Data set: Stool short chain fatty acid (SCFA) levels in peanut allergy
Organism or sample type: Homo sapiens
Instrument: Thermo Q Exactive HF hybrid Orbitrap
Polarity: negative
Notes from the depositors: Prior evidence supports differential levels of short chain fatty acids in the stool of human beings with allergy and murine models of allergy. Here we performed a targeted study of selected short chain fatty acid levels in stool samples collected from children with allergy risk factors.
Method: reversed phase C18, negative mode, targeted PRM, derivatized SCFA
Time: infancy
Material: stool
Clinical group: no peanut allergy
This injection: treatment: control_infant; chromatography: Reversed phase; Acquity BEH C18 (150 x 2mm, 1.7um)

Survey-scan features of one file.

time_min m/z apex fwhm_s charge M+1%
4.79 196.8524 6.2e3 3 - -
4.79 254.9899 6.1e3 6 - -
4.79 387.8343 5.9e3 3 - -
4.79 175.9681 5.5e3 4 - -
4.79 253.9037 5.6e3 3 - -
4.79 366.8701 5.3e3 10 - -
4.80 239.1289 6.2e3 6 - -
4.80 252.9952 5.6e3 4 - -
4.80 180.9230 8.1e3 13 - -
4.80 241.9137 5.9e3 3 - -
4.80 327.8597 5.7e3 5 - -
4.81 224.0675 8.3e3 3 - -
4.81 266.9241 7.1e3 4 - -
4.81 288.9369 6.0e3 2 - -
4.81 308.8752 5.9e3 2 - -
4.81 225.0617 5.3e3 3 - -
4.82 191.9301 6.7e3 3 - -
4.82 355.8560 6.1e3 3 - -
4.82 228.8977 5.7e3 2 - -
4.82 259.9340 6.3e3 4 - -
4.82 230.9138 6.8e3 5 - -
4.82 257.0056 6.0e3 9 - -
4.82 236.8575 5.7e3 2 - -
4.83 309.0845 8.9e3 3 - -
4.83 332.8472 6.1e3 8 - -
4.83 188.9071 5.8e3 8 - -
4.83 254.8923 6.0e3 15 - -
4.84 198.9222 1.2e4 57 - -
4.84 334.0453 8.6e3 4 - -
4.84 187.0971 5.3e3 11 - -
4.84 150.9980 5.3e3 3 - -
4.84 307.9167 8.5e3 8 - -
4.84 442.9913 8.3e3 1 - -
4.84 324.8825 6.4e3 2 - -
4.84 351.9012 5.9e3 5 - -
4.85 232.9148 2.1e4 3 - -
4.85 366.0559 1.5e4 3 - -
4.85 191.9308 6.5e3 3 - -
4.85 297.8464 5.7e3 3 - -
4.85 287.0889 5.6e3 5 - -
4.85 411.8554 5.4e3 2 - -
4.85 202.9970 7.6e3 16 - -
4.85 209.9292 6.7e3 2 - -
4.85 155.8734 6.7e3 14 - -
4.85 273.8848 6.2e3 7 - -
4.85 238.0469 1.5e4 4 - -
4.85 353.8569 1.1e4 6 - -
4.85 159.9384 7.8e3 28 - -
4.85 301.8050 5.3e3 10 - -
4.86 299.0718 2.5e4 4 - -
4.86 266.8510 5.9e3 6 - -
4.86 383.8575 5.9e3 9 - -
4.86 191.9311 7.6e3 2 - -
4.86 372.9037 6.9e3 16 - -
4.86 390.8750 6.0e3 2 - -
4.86 334.8810 5.7e3 8 - -
4.87 191.0192 6.9e3 2 - -
4.87 276.9224 5.7e3 1 - -
4.87 323.9010 5.4e3 2 - -
4.87 252.8836 6.8e3 9 - -
4.87 172.8314 6.6e3 17 - -
4.88 174.8284 6.7e3 6 - -
4.88 187.0066 6.1e3 12 - -
4.88 236.8874 6.0e3 5 - -
4.89 336.8911 7.1e3 7 - -
4.89 175.9412 6.6e3 11 - -
4.89 261.9200 5.9e3 10 - -
4.89 174.9981 5.4e3 2 - -
4.90 211.9180 7.9e3 54 - -
4.90 200.8896 7.1e3 15 - -
4.91 382.8388 6.0e3 5 - -
4.91 153.0161 5.9e3 2 - -
4.91 152.9776 5.5e3 3 - -
4.91 308.8905 5.3e3 5 - -
4.91 353.8568 1.0e4 5 - -
4.91 191.0192 6.7e3 2 - -
4.91 298.9405 5.9e3 15 - -
4.91 205.8920 5.5e3 10 - -
4.92 375.8628 7.4e3 11 - -
4.92 209.9292 5.7e3 2 - -
4.92 276.9225 5.5e3 1 - -
4.93 179.8621 6.0e3 4 - -
4.93 230.9138 5.8e3 5 - -
4.93 264.8894 7.7e3 8 - -
4.93 191.0190 7.5e3 1 - -
4.93 182.9767 5.7e3 4 - -
4.93 204.9927 5.5e3 2 - -
4.94 492.8062 7.1e3 8 - -
4.94 446.7666 5.9e3 5 - -
4.94 225.1072 5.5e3 8 - -
4.94 259.9340 7.8e3 23 - -
4.94 199.9360 6.7e3 10 - -
4.95 227.9013 7.0e3 6 - -
4.95 237.8878 7.6e3 12 - -
4.95 174.8279 6.1e3 3 - -
4.95 452.9235 5.7e3 4 - -
4.95 411.8553 5.6e3 6 - -
4.95 266.8549 5.3e3 7 - -
4.95 207.9838 1.4e4 18 - -
4.95 186.1131 8.9e3 3 - -
